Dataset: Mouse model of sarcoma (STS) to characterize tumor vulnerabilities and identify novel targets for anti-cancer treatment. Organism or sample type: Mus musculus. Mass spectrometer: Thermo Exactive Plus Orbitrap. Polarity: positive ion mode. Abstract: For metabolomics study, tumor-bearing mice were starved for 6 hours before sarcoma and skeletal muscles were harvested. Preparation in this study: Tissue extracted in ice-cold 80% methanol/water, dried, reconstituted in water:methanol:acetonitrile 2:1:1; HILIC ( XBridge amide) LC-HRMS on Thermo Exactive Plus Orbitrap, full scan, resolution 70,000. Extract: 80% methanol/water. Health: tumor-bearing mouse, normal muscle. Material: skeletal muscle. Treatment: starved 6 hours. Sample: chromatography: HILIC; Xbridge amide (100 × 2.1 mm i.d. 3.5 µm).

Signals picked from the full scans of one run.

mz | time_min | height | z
299.140 | 1.54 | 3.6e4 | -
385.274 | 1.56 | 1.9e5 | 1
215.979 | 1.56 | 1.6e5 | 1
392.284 | 1.56 | 1.3e5 | -
390.268 | 1.56 | 7.3e4 | -
364.252 | 1.56 | 7.0e4 | -
884.545 | 1.56 | 6.3e4 | 1
388.252 | 1.56 | 5.6e4 | 1
584.264 | 1.56 | 3.1e4 | -
860.545 | 1.56 | 3.0e4 | 1
886.558 | 1.56 | 2.6e4 | -
836.545 | 1.58 | 4.7e4 | 1
151.097 | 1.58 | 2.1e4 | -
157.084 | 1.61 | 3.0e4 | -
466.176 | 1.63 | 1.3e5 | 1
336.091 | 1.63 | 1.1e5 | 1
449.150 | 1.63 | 6.2e4 | -
838.559 | 1.63 | 2.6e4 | -
346.274 | 1.66 | 2.6e5 | 1
104.992 | 1.66 | 8.8e4 | -
451.165 | 1.66 | 7.1e4 | -
121.966 | 1.66 | 4.6e4 | -
136.941 | 1.66 | 3.3e4 | -
111.067 | 1.66 | 2.8e4 | -
186.996 | 1.66 | 2.7e4 | -
279.094 | 1.66 | 2.3e4 | -
82.537 | 1.66 | 2.3e4 | -
104.107 | 1.68 | 1.6e5 | -
144.982 | 1.68 | 1.4e5 | -
329.248 | 1.68 | 9.5e4 | -
327.233 | 1.68 | 8.2e4 | -
140.069 | 1.68 | 6.4e4 | -
146.981 | 1.68 | 6.2e4 | -
112.896 | 1.68 | 3.9e4 | -
156.042 | 1.68 | 3.7e4 | -
319.225 | 1.70 | 5.2e5 | -
183.138 | 1.70 | 2.5e5 | -
321.241 | 1.70 | 2.4e5 | -
317.209 | 1.70 | 1.5e5 | -
251.237 | 1.70 | 1.4e5 | -
316.285 | 1.70 | 1.3e5 | -
293.211 | 1.70 | 1.0e5 | -
303.232 | 1.70 | 1.0e5 | -
344.316 | 1.70 | 9.5e4 | -
307.264 | 1.70 | 7.2e4 | -
325.274 | 1.70 | 6.4e4 | -
233.227 | 1.70 | 5.4e4 | -
239.165 | 1.70 | 4.9e4 | -
305.248 | 1.70 | 4.7e4 | -
347.259 | 1.70 | 3.3e4 | -
389.306 | 1.70 | 2.5e4 | -
259.191 | 1.72 | 4.0e5 | -
281.173 | 1.72 | 2.8e5 | -
394.147 | 1.72 | 1.9e5 | 1
129.055 | 1.72 | 1.8e5 | -
271.227 | 1.72 | 1.7e5 | -
101.060 | 1.72 | 1.7e5 | -
246.153 | 1.72 | 1.6e5 | -
111.044 | 1.72 | 1.3e5 | -
272.222 | 1.72 | 1.1e5 | -
253.217 | 1.72 | 1.1e5 | -
315.196 | 1.72 | 1.0e5 | -
361.274 | 1.72 | 7.8e4 | -
557.288 | 1.72 | 7.8e4 | -
283.264 | 1.72 | 7.7e4 | -
422.179 | 1.72 | 7.7e4 | -
628.185 | 1.72 | 7.1e4 | -
251.201 | 1.72 | 5.1e4 | -
302.918 | 1.72 | 4.9e4 | -
241.180 | 1.72 | 4.0e4 | -
387.290 | 1.72 | 4.0e4 | -
161.133 | 1.72 | 3.1e4 | -
790.560 | 1.72 | 3.0e4 | -
139.112 | 1.72 | 2.7e4 | -
339.290 | 1.74 | 4.1e5 | 1
337.274 | 1.74 | 2.8e5 | 1
751.512 | 1.74 | 2.5e5 | 1
512.244 | 1.74 | 2.4e5 | 1
430.244 | 1.74 | 1.5e5 | -
509.288 | 1.74 | 1.4e5 | -
511.304 | 1.74 | 1.4e5 | -
313.144 | 1.74 | 1.2e5 | -
331.957 | 1.74 | 1.2e5 | -
575.504 | 1.74 | 8.5e4 | -
333.955 | 1.74 | 6.6e4 | -
349.227 | 1.74 | 6.3e4 | -
332.947 | 1.74 | 6.2e4 | -
291.194 | 1.74 | 6.1e4 | -
534.286 | 1.74 | 5.4e4 | -
536.244 | 1.74 | 5.3e4 | -
493.293 | 1.74 | 4.9e4 | -
429.191 | 1.74 | 4.4e4 | -
211.133 | 1.74 | 3.7e4 | -
103.956 | 1.74 | 3.2e4 | -
452.322 | 1.76 | 4.8e5 | 1
384.254 | 1.76 | 3.0e5 | -
430.202 | 1.76 | 2.9e5 | 1
147.066 | 1.76 | 1.8e5 | -
312.233 | 1.76 | 1.4e5 | -
375.244 | 1.76 | 1.4e5 | -
